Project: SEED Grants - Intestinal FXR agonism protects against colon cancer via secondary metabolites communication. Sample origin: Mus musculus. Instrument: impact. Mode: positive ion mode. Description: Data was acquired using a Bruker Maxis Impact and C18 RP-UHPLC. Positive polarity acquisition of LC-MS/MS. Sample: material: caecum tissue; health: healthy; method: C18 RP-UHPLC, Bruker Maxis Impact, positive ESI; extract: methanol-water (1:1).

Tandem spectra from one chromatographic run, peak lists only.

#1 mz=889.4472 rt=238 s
120.081, 27
136.076, 11
159.109, 14
171.113, 42
187.108, 12
217.099, 12
270.180, 100
271.187, 11
304.124, 13
355.270, 19
367.232, 12
383.191, 13
383.262, 32
726.332, 11

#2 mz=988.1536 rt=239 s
120.080, 19
129.101, 8
136.075, 12
185.167, 7
187.107, 100
188.110, 12
189.087, 9
204.080, 9
300.190, 19
387.148, 10
419.179, 7
797.073, 8
888.444, 7
926.461, 9

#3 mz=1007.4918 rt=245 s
120.080, 31
136.076, 31
173.055, 26
190.083, 23
258.108, 57
319.121, 25
354.173, 39
371.190, 28
425.200, 43
442.229, 34
465.221, 79
465.719, 39
929.432, 100
930.436, 50

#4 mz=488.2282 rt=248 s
104.054, 2
133.033, 4
147.116, 2
150.056, 3
159.076, 4
173.133, 3
182.096, 9
183.102, 100
184.105, 13
195.099, 3
197.116, 4
486.326, 4

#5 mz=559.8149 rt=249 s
130.062, 50
136.076, 19
147.076, 26
159.090, 43
199.144, 19
199.180, 83
200.185, 17
227.174, 100
228.177, 20
248.125, 26
256.144, 48
284.137, 40
326.243, 47
513.253, 18

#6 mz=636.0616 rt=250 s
110.071, 31
120.080, 49
129.103, 30
136.076, 98
147.114, 33
181.097, 34
224.113, 26
248.159, 49
252.110, 34
345.154, 55
446.259, 100
493.252, 41
509.208, 32
622.293, 55

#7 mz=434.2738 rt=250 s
102.055, 23
103.060, 2
107.087, 2
130.050, 22
148.060, 100
149.064, 5
211.134, 4
212.132, 3
230.138, 2
248.151, 3
275.197, 3
277.210, 2
293.209, 7
434.272, 2

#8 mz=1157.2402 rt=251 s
120.083, 10
183.099, 20
226.116, 29
227.100, 15
240.097, 12
258.113, 18
355.166, 28
356.159, 11
372.186, 100
373.186, 23
404.257, 17
442.231, 12
555.203, 10
572.278, 15

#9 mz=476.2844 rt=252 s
98.060, 3
126.055, 24
144.066, 16
172.059, 15
183.101, 10
184.105, 3
190.070, 100
191.074, 7
193.123, 2
211.133, 4
290.160, 3
476.289, 3

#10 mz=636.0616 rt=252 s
110.070, 17
120.082, 26
129.101, 26
136.076, 32
167.091, 18
211.134, 100
212.135, 15
248.158, 11
252.106, 15
309.135, 10
337.201, 11
380.171, 11
446.262, 10
493.251, 15

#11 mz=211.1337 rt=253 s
91.055, 9
123.064, 5
154.121, 5
160.129, 5
166.074, 31
168.091, 44
169.092, 6
194.098, 12
195.103, 47
196.107, 30
197.114, 9
199.073, 19
209.116, 7
211.133, 100

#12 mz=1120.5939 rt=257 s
84.080, 14
169.133, 30
177.055, 11
197.128, 38
219.136, 28
298.172, 25
415.253, 100
416.259, 15
485.223, 10
591.306, 22
591.801, 13
640.839, 22
641.345, 11
697.377, 22

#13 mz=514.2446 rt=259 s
196.110, 3
197.117, 17
210.127, 6
211.133, 100
212.136, 11

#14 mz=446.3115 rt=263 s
86.099, 3
114.092, 54
130.085, 4
132.102, 6
139.048, 6
158.082, 8
160.097, 100
161.099, 9
211.133, 3
214.179, 7
260.186, 7
293.209, 4
429.249, 13
446.310, 6

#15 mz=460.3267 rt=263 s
128.107, 55
146.116, 6
174.112, 100
175.113, 5
189.111, 3
193.119, 3
197.119, 14
198.184, 6
211.099, 4
211.134, 8
228.194, 5
230.137, 5
274.208, 4
460.326, 6

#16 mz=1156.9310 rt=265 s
323.210, 14
351.205, 19
485.234, 23
534.768, 47
535.265, 30
591.308, 79
591.808, 29
592.311, 14
640.845, 100
641.346, 71
641.849, 19
697.384, 78
697.888, 75
698.391, 22

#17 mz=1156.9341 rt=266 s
197.127, 17
351.205, 22
485.233, 33
534.766, 58
535.265, 24
591.310, 57
591.809, 59
640.841, 100
641.345, 71
641.846, 27
642.347, 16
697.384, 100
697.884, 59
698.387, 26

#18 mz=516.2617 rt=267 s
133.031, 2
183.101, 3
196.111, 6
197.118, 17
210.130, 11
211.098, 5
211.134, 100
212.137, 10
227.131, 10
293.209, 2
382.197, 2
456.274, 3

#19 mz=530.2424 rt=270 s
110.073, 4
182.099, 2
183.104, 21
184.087, 10
197.119, 2
224.106, 6
225.114, 100
226.116, 15

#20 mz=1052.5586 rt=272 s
110.074, 27
120.082, 33
129.102, 69
136.077, 55
143.082, 39
191.085, 59
201.123, 37
219.080, 25
284.169, 35
344.142, 53
482.271, 100
745.391, 28
997.792, 28
1052.563, 32

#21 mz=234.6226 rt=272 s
81.073, 8
91.057, 7
116.054, 9
144.046, 25
145.049, 6
166.074, 9
180.076, 6
182.094, 17
183.102, 100
184.108, 25
196.108, 18
197.117, 97
198.123, 17
200.106, 15

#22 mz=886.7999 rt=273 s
120.081, 23
201.123, 77
229.118, 48
233.165, 13
261.159, 17
344.143, 100
345.148, 14
429.236, 16
457.229, 21
495.258, 14
604.295, 15
729.363, 49
730.367, 23
842.451, 13

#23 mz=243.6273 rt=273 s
91.048, 4
92.055, 5
99.063, 11
116.050, 6
144.044, 11
172.038, 18
181.086, 7
182.095, 18
183.102, 100
184.105, 19
196.110, 7
197.117, 87
198.121, 14
200.105, 9

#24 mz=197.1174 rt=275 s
115.076, 6
152.059, 5
153.066, 9
154.073, 6
155.083, 63
156.085, 14
166.075, 19
168.089, 7
179.045, 5
180.089, 5
181.085, 26
182.095, 61
183.096, 17
197.117, 100

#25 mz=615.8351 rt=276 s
110.071, 46
120.080, 44
129.101, 100
136.074, 44
145.028, 49
170.092, 55
177.054, 93
187.104, 31
215.139, 28
218.095, 71
233.125, 45
376.146, 53
439.183, 68
482.270, 34

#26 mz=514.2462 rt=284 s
179.093, 2
182.096, 3
183.102, 30
184.088, 8
211.135, 2
224.108, 8
225.114, 100
226.118, 14

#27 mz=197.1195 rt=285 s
129.068, 3
153.068, 7
154.079, 16
155.085, 53
155.128, 3
156.090, 6
165.074, 3
166.077, 9
168.095, 3
181.088, 33
182.095, 59
183.099, 12
195.103, 11
197.119, 100

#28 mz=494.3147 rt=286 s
120.083, 4
144.082, 8
162.093, 67
163.095, 6
197.119, 16
208.098, 100
209.102, 9
210.127, 6
211.100, 13
211.135, 37
262.179, 3
304.192, 4
308.184, 4
494.314, 5

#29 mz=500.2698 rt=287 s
196.113, 4
197.120, 17
198.123, 3
210.129, 5
211.100, 5
211.136, 100
212.139, 23
500.270, 9

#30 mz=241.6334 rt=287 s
91.056, 4
98.058, 17
106.072, 10
130.065, 5
158.061, 6
166.076, 7
183.101, 5
196.114, 12
197.121, 100
198.124, 17
210.134, 5
211.136, 22
212.143, 5
214.120, 6
